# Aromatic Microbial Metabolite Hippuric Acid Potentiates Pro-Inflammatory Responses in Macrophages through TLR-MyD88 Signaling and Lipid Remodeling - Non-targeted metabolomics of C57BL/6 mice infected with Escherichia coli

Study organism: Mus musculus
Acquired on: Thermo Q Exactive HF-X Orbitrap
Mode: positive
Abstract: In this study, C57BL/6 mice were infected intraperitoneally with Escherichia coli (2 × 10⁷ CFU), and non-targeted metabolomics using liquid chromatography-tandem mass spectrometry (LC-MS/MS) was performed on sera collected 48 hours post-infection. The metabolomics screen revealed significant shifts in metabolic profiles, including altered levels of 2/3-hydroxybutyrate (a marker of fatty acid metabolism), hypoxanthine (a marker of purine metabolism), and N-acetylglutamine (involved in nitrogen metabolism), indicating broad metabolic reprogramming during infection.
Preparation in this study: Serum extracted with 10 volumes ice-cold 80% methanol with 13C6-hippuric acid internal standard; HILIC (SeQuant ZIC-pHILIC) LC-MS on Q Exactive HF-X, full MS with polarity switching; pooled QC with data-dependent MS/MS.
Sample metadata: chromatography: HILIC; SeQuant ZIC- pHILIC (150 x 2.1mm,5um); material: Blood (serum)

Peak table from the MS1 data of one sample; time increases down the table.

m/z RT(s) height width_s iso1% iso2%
257.1794 344 1.1e5 11 - -
75.0555 345 4.5e5 239 - -
154.0867 345 1.3e5 25 - -
343.2063 345 1.3e5 22 - -
144.1105 345 1.1e5 16 - -
152.0710 345 1.1e5 10 - -
104.0636 346 1.1e5 59 - -
211.1336 346 1.1e5 26 - -
124.0972 348 3.3e6 6 - -
139.1195 348 1.9e6 5 - -
278.2484 348 1.5e5 98 - -
106.0655 348 1.4e5 14 - -
122.0815 349 4.9e6 8 - -
135.1170 349 1.8e5 8 - -
113.0349 349 1.4e5 92 - -
195.0884 350 6.0e5 185 - -
326.3787 350 4.8e5 68 - -
112.0509 350 2.0e5 61 - -
325.1764 350 1.7e5 49 - -
113.0713 350 1.4e5 31 - -
131.0707 350 1.2e5 31 - -
61.0400 351 2.5e6 17 - -
83.0606 351 1.3e6 25 - -
111.0815 351 3.2e5 7 - -
212.0832 351 1.3e5 6 - -
140.0111 351 1.3e5 40 - -
86.0603 352 2.3e6 20 - -
173.0814 352 1.6e6 57 - -
187.1334 352 1.0e5 12 - -
181.0864 353 1.2e5 94 - -
327.0786 354 1.3e5 9 - -
104.0734 355 2.7e5 6 - -
300.1447 355 1.6e5 109 - -
129.0551 355 1.1e5 11 - -
124.0972 357 3.7e6 12 - -
216.1237 357 1.1e5 25 - -
251.0007 358 1.1e5 40 - -
168.1387 359 1.6e5 303 - -
144.0812 359 1.1e5 12 - -
130.0615 360 1.6e5 85 - -
382.2013 360 1.4e5 46 - -
202.1079 360 1.3e5 51 - -
237.1855 360 1.2e5 26 - -
199.1335 360 1.1e5 10 - -
139.1123 361 3.4e5 8 - -
174.1606 361 1.8e5 72 - -
150.1129 361 1.3e5 40 - -
122.0815 362 4.9e6 12 5 4
168.1235 362 4.7e6 10 - -
172.1336 362 2.5e6 35 - -
87.0556 362 3.0e5 102 - -
212.0896 363 9.4e5 23 - -
193.0954 363 3.5e5 88 - -
371.1017 363 1.4e5 28 - -
327.3819 363 1.3e5 19 - -
144.1104 363 1.1e5 20 - -
611.1858 363 1.0e5 11 - -
225.1853 365 1.2e5 11 - -
142.1173 366 5.0e5 194 - -
212.1284 366 1.5e5 26 - -
212.1120 366 1.4e5 33 - -
104.0783 366 1.3e5 15 - -
126.0917 367 2.2e5 55 - -
212.1135 367 1.8e5 19 - -
135.1047 367 1.2e5 7 - -
399.2131 367 1.1e5 8 - -
136.0622 367 1.1e5 16 - -
314.1795 367 1.1e5 15 - -
256.2639 367 1.1e5 18 - -
139.1322 368 1.8e5 17 - -
154.0867 368 1.3e5 31 - -
227.1647 368 1.1e5 29 - -
445.1656 370 2.8e5 71 - -
199.1573 370 2.1e5 36 - -
207.1597 370 1.4e5 27 - -
429.0894 370 1.1e5 45 - -
193.9983 370 1.1e5 9 - -
110.0715 370 1.1e5 10 - -
144.1387 371 2.0e5 79 - -
199.1335 371 1.1e5 24 - -
217.1076 372 5.4e6 19 - -
61.0400 372 2.8e6 22 - -
100.0760 372 1.5e6 33 - -
212.0907 372 9.1e5 11 - -
112.0873 372 7.0e5 163 - -
139.1163 372 4.1e5 22 - -
139.1124 372 3.7e5 15 - -
264.1600 372 1.7e5 75 - -
97.1015 372 1.6e5 9 - -
121.0651 372 1.3e5 55 - -
261.1603 372 1.3e5 40 - -
122.0815 374 5.4e6 14 - -
212.0809 374 1.6e5 25 - -
202.1079 374 1.5e5 11 - -
191.1072 374 1.2e5 9 - -
433.3319 374 1.2e5 16 - -
178.1079 374 1.1e5 19 - -
200.1287 374 1.1e5 15 - -
208.1914 374 1.0e5 34 - -
332.3317 375 2.3e5 46 - -
